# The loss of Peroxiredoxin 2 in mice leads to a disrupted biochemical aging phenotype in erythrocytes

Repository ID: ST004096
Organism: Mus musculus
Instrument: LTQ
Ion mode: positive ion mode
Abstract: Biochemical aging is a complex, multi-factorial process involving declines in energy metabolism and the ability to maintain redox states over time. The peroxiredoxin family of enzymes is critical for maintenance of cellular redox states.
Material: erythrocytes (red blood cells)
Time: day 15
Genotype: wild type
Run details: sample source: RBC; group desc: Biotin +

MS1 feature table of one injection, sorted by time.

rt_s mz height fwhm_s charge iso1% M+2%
127 229.1 2.0e4 4 - - -
128 121.1 4.5e4 20 - - -
128 279.9 2.5e4 4 - - -
128 410.8 1.6e4 7 - - -
128 392.1 1.0e4 2 - - -
128 284.1 9.6e3 4 - - -
128 402.3 8.8e3 3 - - -
130 189.1 1.2e4 20 - - -
131 129.1 6.9e4 3 - - -
131 146.1 4.0e4 3 - - -
131 233.3 1.8e4 28 - - -
131 208.1 1.1e4 41 - - -
131 128.2 1.1e4 42 - - -
132 300.3 4.1e4 1 - - -
132 599.5 1.2e4 2 1 33 -
132 259.3 9.1e3 3 - - -
132 99.5 7.9e3 4 - - -
132 278.1 7.8e3 3 - - -
133 517.9 1.4e4 3 1 27 -
133 410.1 1.2e4 4 - - -
133 345.8 1.1e4 3 - - -
133 309.1 9.3e3 2 - - -
133 294.1 9.1e3 4 - - -
133 310.1 7.9e3 4 - - -
133 232.1 3.8e4 3 - - -
133 603.9 3.3e4 2 1 25 -
133 193.1 1.8e4 10 - - -
133 323.3 1.6e4 2 - - -
133 340.9 1.2e4 2 1 22 -
133 681.1 1.0e4 2 - - -
133 340.1 9.6e3 2 - - -
133 315.2 9.1e3 3 - - -
133 343.9 8.7e3 2 - - -
133 355.1 8.5e3 3 - - -
133 320.1 8.0e3 2 - - -
134 417.3 3.5e4 2 - - -
134 312.0 1.2e4 2 - - -
134 318.1 1.1e4 2 - - -
135 205.1 4.6e4 3 - - -
135 117.1 1.4e4 3 - - -
136 261.1 1.0e4 5 - - -
136 121.1 4.9e4 16 - - -
136 275.1 4.2e4 2 1 15 -
136 255.4 2.3e4 3 - - -
136 445.1 2.2e4 3 - - -
136 269.3 2.0e4 3 - - -
136 253.1 9.6e3 3 - - -
136 383.4 9.2e3 21 - - -
137 284.1 2.2e4 2 - - -
137 289.1 1.6e4 2 - - -
137 164.0 3.9e4 24 - - -
137 252.2 9.7e3 3 - - -
138 244.0 2.9e4 2 - - -
138 245.1 1.7e4 5 - - -
138 122.2 9.7e3 16 - - -
138 403.8 8.9e3 2 1 27 -
139 148.2 2.6e4 23 - - -
139 409.9 8.2e3 6 - - -
139 300.3 4.1e4 3 - - -
139 239.2 1.4e4 23 - - -
140 246.1 2.3e4 2 - - -
140 445.1 2.1e4 2 - - -
140 255.1 8.7e3 4 - - -
140 233.3 1.4e4 6 - - -
141 410.5 1.3e4 5 - - -
141 410.9 2.0e4 9 - - -
142 283.1 1.2e4 8 - - -
142 409.3 8.2e3 5 - - -
143 411.4 3.3e4 14 - - -
143 259.9 1.7e4 2 - - -
143 328.0 1.2e4 2 - - -
143 333.2 8.2e3 2 1 32 -
144 410.3 1.5e4 5 - - -
145 533.1 1.2e4 2 - - -
145 172.2 2.8e4 23 - - -
147 468.1 6.3e4 2 1 24 10
147 272.1 1.2e4 6 - - -
148 329.2 1.2e4 11 - - -
148 416.2 1.8e4 3 - - -
148 805.6 8.3e3 4 - - -
149 300.1 6.1e4 2 1 29 16
149 261.1 1.8e4 3 - - -
149 507.6 1.1e4 2 1 20 15
150 188.0 4.6e4 3 - - -
150 273.1 8.5e3 23 - - -
150 264.1 7.7e3 7 - - -
150 206.1 5.1e4 2 - - -
150 329.8 2.6e4 12 - - -
150 319.2 2.6e4 2 1 17 -
150 162.1 2.0e4 23 - - -
150 297.1 1.1e4 3 - - -
150 113.2 9.8e3 32 - - -
150 231.0 1.7e4 11 - - -
151 165.0 2.8e4 44 - - -
151 328.1 2.6e4 2 - - -
151 410.2 1.6e4 4 - - -
151 242.1 9.4e3 9 - - -
151 288.1 8.0e3 17 - - -
152 354.2 1.2e4 11 - - -
152 180.2 4.2e4 24 - - -
